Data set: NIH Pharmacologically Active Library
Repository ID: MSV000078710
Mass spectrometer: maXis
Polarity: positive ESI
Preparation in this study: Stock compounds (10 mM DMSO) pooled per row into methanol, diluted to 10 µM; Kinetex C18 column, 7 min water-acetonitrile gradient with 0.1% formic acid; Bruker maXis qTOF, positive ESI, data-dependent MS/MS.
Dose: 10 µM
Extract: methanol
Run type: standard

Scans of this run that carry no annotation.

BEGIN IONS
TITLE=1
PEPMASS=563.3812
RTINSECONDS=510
121.095 11
156.079 13
158.963 14
184.887 9
185.106 10
237.185 10
298.123 12
298.174 10
299.117 9
307.837 10
337.089 11
359.149 10
363.189 12
371.232 10
393.148 10
436.304 11
474.349 11
475.290 12
517.985 10
561.360 14
561.401 28
563.373 100
END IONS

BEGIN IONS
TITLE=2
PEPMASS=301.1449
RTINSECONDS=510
91.052 48
109.099 32
142.043 38
158.095 30
159.097 41
171.102 42
184.121 36
185.119 23
196.969 24
198.124 100
201.156 32
212.146 65
212.236 70
240.236 35
242.186 42
253.196 33
257.997 42
282.210 33
283.120 35
299.134 27
299.161 32
299.204 35
END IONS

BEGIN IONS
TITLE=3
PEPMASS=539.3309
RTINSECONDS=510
109.109 7
123.123 7
128.954 8
129.985 7
158.962 15
184.897 9
197.984 8
215.158 8
243.119 8
324.181 7
347.982 9
433.300 7
441.214 31
442.219 13
483.281 8
497.279 100
498.277 46
500.291 7
515.316 8
537.267 11
537.343 25
537.383 9
END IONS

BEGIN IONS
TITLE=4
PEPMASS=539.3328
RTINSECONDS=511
66.992 5
129.988 4
157.076 4
225.047 4
272.828 5
309.110 4
385.150 4
401.696 5
412.785 4
440.272 4
441.213 40
442.210 9
443.217 6
477.338 5
483.261 5
497.278 100
498.286 63
500.311 5
537.333 6
539.327 14
END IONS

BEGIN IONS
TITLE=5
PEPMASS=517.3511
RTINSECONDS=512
68.905 14
70.892 18
135.118 15
153.073 16
160.971 14
173.187 14
175.015 15
182.079 35
251.049 100
252.056 42
253.057 15
265.974 20
307.111 55
308.114 15
363.118 18
363.173 54
363.228 15
364.059 16
365.184 14
381.174 14
473.987 15
515.359 42
END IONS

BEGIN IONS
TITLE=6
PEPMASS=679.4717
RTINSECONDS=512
122.092 64
126.065 59
129.985 59
162.125 49
184.884 51
252.870 49
270.096 67
292.195 55
300.972 64
331.371 53
341.018 100
407.171 56
426.003 52
505.323 53
516.914 53
540.317 61
591.290 61
648.875 49
648.930 59
676.815 55
677.445 82
677.458 86
END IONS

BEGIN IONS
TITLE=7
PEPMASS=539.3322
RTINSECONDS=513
167.058 11
207.208 12
233.126 10
271.157 10
284.240 12
311.255 10
323.892 10
330.769 11
380.789 10
426.759 10
441.227 24
483.269 22
483.733 13
496.409 11
497.274 100
498.283 46
499.283 28
500.287 18
522.285 12
536.536 10
537.253 11
537.546 11
END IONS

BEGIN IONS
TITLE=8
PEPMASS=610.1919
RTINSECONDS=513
53.926 36
137.103 33
149.044 45
167.060 46
221.081 63
225.043 54
239.098 60
265.173 33
266.998 67
281.049 42
282.052 46
285.010 77
299.064 100
301.064 67
355.066 82
356.073 72
357.055 46
357.078 40
400.984 59
401.988 53
420.012 41
607.407 52
END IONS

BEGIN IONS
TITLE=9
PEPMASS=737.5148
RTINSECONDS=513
111.112 20
129.990 18
197.982 22
253.139 18
265.962 20
268.809 19
293.833 20
302.164 25
329.016 22
362.930 18
364.970 20
371.244 17
438.220 23
442.815 20
448.280 23
498.344 25
531.435 19
607.441 24
612.889 19
721.537 19
735.490 18
737.507 100
END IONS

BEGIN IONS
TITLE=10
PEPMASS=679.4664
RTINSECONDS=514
103.016 12
147.122 16
158.955 14
161.135 13
175.130 12
186.884 13
212.975 15
231.104 14
236.166 12
259.131 12
283.258 12
347.786 12
406.344 11
439.195 12
453.301 15
476.138 13
596.386 12
655.690 13
664.465 11
676.768 14
677.454 22
679.460 100
END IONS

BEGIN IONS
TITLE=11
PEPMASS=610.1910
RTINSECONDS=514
147.064 52
149.044 97
156.958 36
199.128 32
221.086 61
239.095 72
248.994 43
255.223 42
266.996 59
268.991 41
281.045 74
285.013 100
299.057 54
300.060 54
337.839 33
345.358 44
355.067 57
356.073 91
357.065 48
400.976 41
418.999 52
607.400 35
END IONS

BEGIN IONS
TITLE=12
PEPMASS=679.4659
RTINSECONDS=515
151.146 12
158.954 12
198.001 12
251.053 11
297.198 11
297.298 12
303.989 12
326.078 12
348.174 14
381.134 15
387.250 16
452.270 14
495.255 15
504.332 12
571.287 12
575.925 14
603.350 12
619.824 16
661.449 13
677.436 15
677.473 12
679.461 100
END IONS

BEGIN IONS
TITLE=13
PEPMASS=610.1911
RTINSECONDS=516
147.065 16
149.043 28
169.036 15
221.085 36
222.084 30
223.079 15
239.096 35
240.099 23
267.000 60
268.985 24
281.052 38
282.049 19
285.005 48
286.014 20
299.060 47
328.957 15
355.070 100
356.073 26
357.068 22
401.984 25
418.987 21
419.998 19
END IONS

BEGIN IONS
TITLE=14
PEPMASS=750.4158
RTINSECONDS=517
147.115 5
253.086 5
315.049 6
333.074 6
487.175 4
521.226 4
631.411 4
653.318 5
654.313 8
655.320 9
693.343 24
694.347 11
695.344 13
696.352 5
697.365 4
709.377 100
710.381 46
711.378 56
712.375 23
713.376 5
END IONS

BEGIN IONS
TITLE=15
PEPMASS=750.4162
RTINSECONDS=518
147.121 5
315.058 5
333.071 5
351.084 5
387.211 5
447.158 5
487.186 8
505.190 4
521.222 5
631.422 12
653.314 13
654.308 5
693.348 33
694.352 17
695.347 16
696.352 5
709.376 100
709.539 7
710.381 58
711.381 59
711.469 5
712.378 23
END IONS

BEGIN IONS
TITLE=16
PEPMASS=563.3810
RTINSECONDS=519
122.092 20
155.203 21
158.965 23
174.102 31
190.787 22
197.006 23
219.100 22
315.112 21
355.309 21
369.215 19
371.030 28
384.171 21
389.208 24
399.202 19
403.240 21
415.912 20
487.329 22
493.261 23
501.366 22
561.003 28
561.304 46
561.396 100
END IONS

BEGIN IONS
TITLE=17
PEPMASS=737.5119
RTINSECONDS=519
117.099 37
147.090 34
184.887 35
185.117 32
230.121 35
236.150 48
238.041 38
265.962 33
283.821 45
299.913 33
435.952 37
438.778 32
476.311 43
483.063 35
545.386 32
571.379 38
643.410 36
691.170 43
735.149 39
735.520 44
736.006 71
737.507 100
END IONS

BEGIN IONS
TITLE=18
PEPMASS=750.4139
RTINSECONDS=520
158.960 5
315.047 6
333.063 8
387.207 9
436.733 5
487.180 5
597.261 6
618.103 5
631.422 8
638.303 5
653.316 5
654.329 5
693.346 22
694.352 15
695.344 16
696.344 9
709.263 6
709.379 100
710.379 43
711.380 46
712.386 17
713.387 5
END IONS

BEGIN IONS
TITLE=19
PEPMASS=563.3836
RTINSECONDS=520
160.078 11
167.042 13
225.190 12
225.887 10
226.951 11
282.269 11
295.945 12
347.122 10
364.199 12
418.225 11
422.391 10
445.869 11
467.366 11
499.394 11
500.266 12
514.901 10
548.226 11
549.340 10
549.793 11
561.388 32
561.433 11
563.377 100
END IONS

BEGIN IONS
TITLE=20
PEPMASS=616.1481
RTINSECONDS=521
158.962 44
183.094 46
223.084 46
243.955 51
244.073 56
267.991 69
268.978 61
269.001 90
270.973 52
283.047 100
285.043 49
286.018 54
287.010 58
287.332 47
301.286 49
329.966 51
447.316 59
523.218 47
530.413 46
553.851 56
601.642 46
612.396 66
END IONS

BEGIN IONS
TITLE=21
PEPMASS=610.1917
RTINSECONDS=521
147.068 13
221.085 18
222.085 14
225.046 14
239.095 23
266.997 28
281.050 26
282.051 12
283.047 20
285.009 39
286.012 13
299.063 34
300.057 12
326.967 18
327.957 12
355.070 42
356.074 21
400.984 22
401.974 13
402.964 15
419.002 20
608.414 100
END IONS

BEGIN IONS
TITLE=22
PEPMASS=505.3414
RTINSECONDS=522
105.005 54
129.985 61
145.098 51
147.116 54
171.063 64
188.140 56
197.976 75
224.086 53
250.155 62
266.146 58
272.206 62
334.297 72
389.235 74
400.698 78
438.227 54
465.324 100
474.193 53
483.308 61
502.300 57
503.271 65
503.334 83
503.828 53
END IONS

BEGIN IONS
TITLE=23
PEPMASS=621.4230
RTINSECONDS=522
107.963 61
129.983 53
150.093 53
175.067 53
223.054 57
252.734 57
324.113 55
335.069 63
339.169 55
359.029 61
373.218 55
407.130 57
446.247 51
549.335 49
564.175 62
576.323 59
578.360 55
583.358 71
619.387 100
619.417 54
619.469 59
619.801 50
END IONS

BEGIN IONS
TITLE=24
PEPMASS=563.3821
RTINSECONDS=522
158.965 25
168.944 12
171.105 15
172.119 12
173.113 12
226.951 28
240.949 12
301.065 12
302.216 13
305.230 13
312.833 12
366.866 12
378.438 12
389.255 16
409.148 12
447.307 13
527.327 15
560.404 15
561.376 32
561.483 15
561.878 13
563.375 100
END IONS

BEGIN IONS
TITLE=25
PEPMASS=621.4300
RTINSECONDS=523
85.978 48
198.792 53
315.056 90
316.051 54
317.055 93
319.169 55
332.356 49
333.068 57
335.070 49
343.080 48
391.843 49
455.184 53
487.320 47
494.454 46
497.269 46
522.210 56
566.602 46
568.290 46
589.344 51
618.143 49
618.425 100
618.541 75
END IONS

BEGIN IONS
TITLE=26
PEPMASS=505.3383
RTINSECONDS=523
113.053 19
126.033 17
155.066 16
171.063 22
183.078 19
197.131 16
222.988 17
252.032 17
252.876 19
253.174 17
287.136 17
301.206 21
302.254 19
307.156 14
384.740 22
457.281 19
462.276 16
493.207 17
502.351 18
503.282 18
503.335 25
505.335 100
END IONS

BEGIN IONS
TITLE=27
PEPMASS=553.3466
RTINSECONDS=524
121.106 19
158.964 17
183.094 17
188.064 20
197.979 20
215.091 17
225.079 20
265.963 21
309.126 20
311.311 18
315.217 21
320.379 17
350.358 16
405.184 17
426.260 18
496.523 17
497.270 100
498.277 22
550.384 25
551.358 30
551.411 18
551.638 19
END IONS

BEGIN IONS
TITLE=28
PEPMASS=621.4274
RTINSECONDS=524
72.898 42
129.981 43
181.039 40
181.948 42
255.176 37
300.022 37
301.028 41
311.290 71
316.058 66
317.049 100
318.049 41
333.059 65
335.067 37
343.077 43
386.972 41
406.917 40
519.530 40
521.229 90
522.240 45
584.757 38
618.120 40
619.042 43
END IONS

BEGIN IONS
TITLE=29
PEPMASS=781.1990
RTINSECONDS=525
123.096 74
158.967 87
186.117 77
223.062 80
225.063 100
226.943 93
281.051 72
282.051 95
299.058 85
301.048 75
359.032 80
359.881 89
428.321 82
439.194 79
525.344 80
667.360 72
699.982 90
741.495 84
777.780 100
778.496 89
779.194 84
779.520 98
END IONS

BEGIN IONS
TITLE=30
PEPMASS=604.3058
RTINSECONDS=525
114.899 29
129.986 52
158.961 54
214.986 31
237.099 27
238.110 36
246.229 30
249.252 30
299.019 29
315.057 69
317.041 32
333.066 100
334.071 38
335.068 65
335.108 32
387.811 31
447.285 31
521.221 34
563.267 64
564.268 65
565.267 43
601.441 35
END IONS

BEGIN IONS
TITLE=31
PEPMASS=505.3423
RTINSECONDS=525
129.989 67
155.071 83
184.889 65
186.889 58
228.177 71
241.097 58
259.114 52
263.166 36
371.792 42
382.203 42
394.210 39
399.153 48
421.237 47
438.306 52
460.211 62
461.275 64
465.306 79
467.326 59
483.303 45
487.249 67
503.319 100
503.381 48
END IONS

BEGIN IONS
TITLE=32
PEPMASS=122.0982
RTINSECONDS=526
45.903 10
61.949 10
64.915 10
92.049 13
106.066 100
106.980 10
107.070 57
108.076 19
112.934 12
120.070 12
120.085 10
END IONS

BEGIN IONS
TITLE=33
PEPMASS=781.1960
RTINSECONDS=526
97.060 10
222.082 11
225.051 9
226.957 13
227.051 10
268.005 14
281.050 14
283.033 15
285.004 11
299.078 9
335.713 11
341.014 12
357.063 24
360.027 11
476.301 10
583.386 12
677.937 13
729.609 13
755.188 12
762.980 11
779.018 10
781.188 100
END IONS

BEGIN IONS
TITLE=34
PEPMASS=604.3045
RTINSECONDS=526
175.101 56
177.119 65
200.952 49
205.041 50
226.743 45
237.102 48
257.131 49
263.069 62
271.077 48
313.858 47
315.058 73
316.044 60
317.055 73
332.697 45
333.065 99
334.078 51
549.384 48
563.273 71
564.258 67
565.265 100
601.289 46
601.465 74
END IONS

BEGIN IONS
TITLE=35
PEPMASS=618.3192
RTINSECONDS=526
106.113 24
119.149 25
128.841 22
191.142 23
224.742 23
270.999 24
273.086 23
299.027 61
314.973 24
315.054 88
316.057 34
317.054 100
333.068 89
334.062 33
335.061 58
365.049 24
470.749 23
520.452 24
521.221 76
523.223 29
524.219 49
614.731 24
END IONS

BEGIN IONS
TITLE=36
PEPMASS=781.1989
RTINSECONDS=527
109.101 63
122.094 61
123.099 55
158.970 72
189.012 56
223.061 80
234.188 53
243.073 83
268.003 100
285.001 92
308.141 72
326.972 61
336.918 57
347.169 64
357.224 52
358.060 64
367.221 69
669.435 59
676.456 64
712.519 59
737.491 70
779.516 93
END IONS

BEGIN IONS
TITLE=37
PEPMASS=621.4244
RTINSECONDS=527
115.083 28
129.986 27
241.249 31
254.191 30
270.109 27
301.065 28
315.058 68
317.055 100
333.070 81
334.069 52
335.060 39
340.350 28
359.379 30
397.965 27
441.450 27
497.979 27
521.218 92
522.225 61
619.082 44
619.387 33
619.448 47
619.729 33
END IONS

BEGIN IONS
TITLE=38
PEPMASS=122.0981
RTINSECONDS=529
63.996 22
92.048 15
105.068 27
106.038 18
106.067 99
107.070 100
108.072 30
120.077 20
122.096 48
END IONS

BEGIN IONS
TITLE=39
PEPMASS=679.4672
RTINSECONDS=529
68.092 69
130.157 67
147.116 72
160.963 95
184.892 78
214.158 89
331.156 69
355.049 64
447.281 64
447.311 55
495.253 73
538.422 89
562.913 61
567.891 64
607.364 61
634.248 78
635.522 56
648.781 73
676.130 77
677.462 59
677.521 100
677.958 53
END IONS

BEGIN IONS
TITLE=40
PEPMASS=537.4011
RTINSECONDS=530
128.061 58
135.080 92
156.981 67
158.972 53
184.894 65
211.015 75
226.941 53
260.785 57
265.960 58
289.783 65
313.223 64
360.315 56
363.249 75
369.215 100
369.806 69
380.372 71
439.849 56
465.233 63
485.998 75
493.291 68
524.624 54
535.368 63
END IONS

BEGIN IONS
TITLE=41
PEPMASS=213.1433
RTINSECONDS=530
76.056 49
120.865 47
126.051 47
127.058 57
129.072 40
142.081 63
144.084 90
155.061 88
156.059 41
157.068 54
157.103 43
167.070 40
169.073 81
171.101 97
172.106 40
173.113 40
181.082 46
183.093 99
184.098 100
186.093 57
197.110 55
198.117 53
END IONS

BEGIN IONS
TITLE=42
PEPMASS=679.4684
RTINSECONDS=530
115.070 16
129.992 12
165.006 16
176.137 20
203.171 14
214.969 12
222.941 12
244.957 17
267.967 17
287.237 18
331.170 13
341.022 14
370.251 12
383.114 12
399.121 15
439.227 17
489.814 13
529.426 15
609.389 13
624.929 13
677.463 17
679.458 100
END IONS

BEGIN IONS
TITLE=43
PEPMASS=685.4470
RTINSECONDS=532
105.880 45
129.987 46
177.108 43
184.894 59
210.051 52
221.079 46
228.150 41
265.101 41
332.171 46
399.364 44
430.259 56
498.232 51
537.396 100
578.785 52
615.719 59
639.089 46
645.379 60
651.415 59
666.486 43
682.469 44
683.571 67
683.769 64
END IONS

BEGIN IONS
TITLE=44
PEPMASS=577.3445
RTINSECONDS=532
100.074 18
130.060 18
131.165 17
158.969 24
168.933 32
198.943 19
234.840 20
240.300 22
240.958 100
241.981 27
243.125 22
309.210 18
409.144 28
410.155 49
467.361 21
554.341 18
558.529 18
574.679 23
574.889 18
575.392 29
577.344 46
577.350 40
END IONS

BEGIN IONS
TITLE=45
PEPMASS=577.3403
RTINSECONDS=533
122.096 28
124.936 25
146.964 20
168.943 30
170.935 38
186.950 21
188.947 60
194.952 25
222.944 40
240.957 100
242.950 43
243.968 20
260.031 21
296.304 23
401.264 28
409.149 80
410.150 39
411.145 37
523.276 26
523.326 27
543.375 22
575.374 30
END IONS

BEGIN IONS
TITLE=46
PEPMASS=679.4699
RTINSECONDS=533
63.052 62
184.165 41
328.247 43
383.138 64
401.248 42
439.190 42
440.200 38
495.181 39
495.243 40
496.324 38
537.394 41
538.397 38
578.441 40
610.378 46
616.574 38
653.449 48
653.989 44
676.436 52
676.965 43
677.428 81
677.469 100
677.736 46
END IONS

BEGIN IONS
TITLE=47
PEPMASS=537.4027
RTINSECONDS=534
154.178 1
165.175 1
183.108 1
186.854 1
191.155 1
223.994 1
256.306 1
272.331 1
288.230 1
338.711 1
369.208 3
371.211 1
373.245 1
413.217 1
429.934 1
476.077 1
489.299 1
490.705 1
503.351 1
506.938 1
531.603 1
537.395 100
END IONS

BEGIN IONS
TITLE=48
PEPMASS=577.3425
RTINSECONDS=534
161.125 13
168.939 31
170.938 12
174.825 13
176.140 12
186.950 13
196.941 12
207.099 12
240.958 100
242.955 23
242.993 14
243.947 13
267.951 13
303.137 13
409.146 20
410.134 17
411.148 40
412.150 12
447.320 13
487.334 12
575.369 35
575.421 13
END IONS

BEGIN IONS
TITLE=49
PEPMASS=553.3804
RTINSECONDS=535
122.100 22
222.113 22
223.063 22
262.264 19
264.156 29
271.098 26
282.204 21
298.298 23
298.349 27
299.337 22
314.169 25
346.228 26
351.310 23
371.931 25
465.230 20
474.328 24
539.439 22
550.390 24
550.630 75
550.718 19
551.344 100
551.630 54
END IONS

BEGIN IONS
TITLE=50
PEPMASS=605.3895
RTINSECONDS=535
171.061 7
188.078 8
188.102 8
222.095 7
255.189 8
285.002 8
331.120 8
355.072 10
376.934 8
415.392 7
458.903 8
537.391 100
537.458 7
538.315 9
538.396 27
545.145 8
545.400 7
563.306 8
565.788 7
587.500 7
603.410 18
603.511 9
END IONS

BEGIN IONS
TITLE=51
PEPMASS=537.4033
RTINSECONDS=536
206.870 13
219.068 14
281.208 17
342.387 14
345.721 14
369.204 100
370.211 29
375.964 14
378.147 17
384.787 14
406.299 17
408.814 16
412.185 14
449.291 15
453.088 14
483.863 15
511.991 15
515.659 15
532.977 15
535.294 14
535.378 16
535.605 16
END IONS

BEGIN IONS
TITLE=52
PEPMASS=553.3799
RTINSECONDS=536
127.110 53
140.916 49
142.050 41
225.032 48
298.349 65
311.296 38
312.178 35
312.977 51
313.188 51
320.216 38
326.223 36
333.191 39
429.434 37
498.734 39
501.717 35
503.819 50
533.308 48
545.874 39
550.616 80
551.367 100
551.409 39
551.628 93
END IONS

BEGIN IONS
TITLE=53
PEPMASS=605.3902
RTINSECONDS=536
147.097 14
169.101 12
277.051 14
278.218 15
369.191 10
371.232 9
445.162 10
504.941 8
506.310 9
508.265 11
510.907 13
519.313 12
532.265 9
537.387 100
538.384 30
539.390 11
540.407 8
563.357 9
602.467 26
603.414 29
603.884 10
605.395 20
END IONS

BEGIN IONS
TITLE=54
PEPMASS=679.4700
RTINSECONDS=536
156.055 69
171.094 90
185.114 69
268.257 68
307.215 63
367.182 81
401.220 63
403.184 71
411.301 66
491.335 66
494.720 81
509.288 77
521.302 66
537.382 65
538.339 71
545.358 76
545.860 68
547.973 63
677.443 100
677.490 66
677.787 84
677.927 68
END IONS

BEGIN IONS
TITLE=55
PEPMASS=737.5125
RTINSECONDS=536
149.139 40
212.142 59
219.103 49
225.112 36
226.956 53
356.055 61
387.239 41
420.249 36
427.889 45
456.118 52
463.788 47
467.305 44
537.391 37
573.344 38
587.084 52
655.128 39
669.532 40
693.620 40
693.966 38
712.784 44
734.445 40
735.495 100
END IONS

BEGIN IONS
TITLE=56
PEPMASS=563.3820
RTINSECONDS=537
103.054 41
122.120 37
252.841 34
335.258 41
341.187 41
365.099 29
385.166 32
479.216 36
485.292 54
487.332 45
488.352 29
493.897 36
500.509 29
505.321 43
513.411 37
538.971 28
549.152 42
553.077 29
560.596 29
561.391 100
561.491 42
561.855 38
END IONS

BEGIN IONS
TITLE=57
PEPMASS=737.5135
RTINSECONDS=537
115.078 19
155.056 17
158.957 31
158.974 24
215.079 17
222.132 24
226.108 19
270.973 21
305.251 16
420.784 19
427.436 17
461.267 18
487.302 20
524.578 19
537.402 27
610.436 20
669.372 17
704.170 18
720.376 16
735.481 39
735.994 22
737.503 100
END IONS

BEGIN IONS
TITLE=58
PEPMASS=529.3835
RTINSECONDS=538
105.004 47
105.999 16
115.019 19
123.026 19
133.094 16
140.090 16
142.976 17
143.013 100
144.017 17
161.024 17
177.084 21
183.099 20
228.072 19
229.135 17
254.864 21
270.131 16
339.033 21
411.385 18
417.252 22
487.311 17
496.940 17
526.499 16
END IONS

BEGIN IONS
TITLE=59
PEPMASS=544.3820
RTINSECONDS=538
140.147 90
179.044 69
189.919 84
197.918 66
206.953 68
222.973 71
239.095 68
267.231 89
270.311 68
275.073 73
277.041 66
304.302 84
355.207 66
359.205 66
360.157 73
373.271 82
374.206 68
474.097 82
498.374 76
541.399 100
542.317 65
542.466 68
END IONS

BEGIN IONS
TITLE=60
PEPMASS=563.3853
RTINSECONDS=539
104.997 63
123.114 61
189.160 51
196.785 43
310.311 50
317.199 43
333.253 61
340.357 71
356.127 57
372.242 56
390.280 58
414.962 49
473.374 44
495.296 56
499.242 51
499.815 49
500.822 50
507.296 44
518.470 68
560.410 56
561.320 92
561.383 100
END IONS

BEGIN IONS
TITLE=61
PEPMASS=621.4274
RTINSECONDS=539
57.010 9
76.084 8
168.936 9
170.935 14
182.931 8
186.948 8
222.948 10
224.940 18
225.946 8
240.959 100
241.960 11
242.955 41
244.953 12
308.724 8
409.144 25
410.152 15
411.148 22
577.342 35
578.334 17
579.328 35
580.328 19
619.382 9
END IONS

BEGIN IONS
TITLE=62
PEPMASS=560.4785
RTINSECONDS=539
105.003 67
133.096 73
184.070 100
236.141 69
249.161 76
285.860 86
289.143 65
300.802 86
302.168 63
322.206 65
326.008 69
326.662 65
393.247 98
423.217 90
431.177 73
473.336 78
477.310 73
479.291 94
481.162 67
517.310 98
539.564 74
557.439 73
END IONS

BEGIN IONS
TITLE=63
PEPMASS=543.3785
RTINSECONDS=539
137.128 34
162.931 37
164.881 34
182.939 40
195.934 40
220.990 34
239.120 41
261.114 34
277.058 32
278.156 32
283.037 40
329.112 33
337.247 41
342.955 39
370.205 34
420.315 38
429.249 41
514.296 37
523.513 35
540.393 100
541.390 45
543.384 45
END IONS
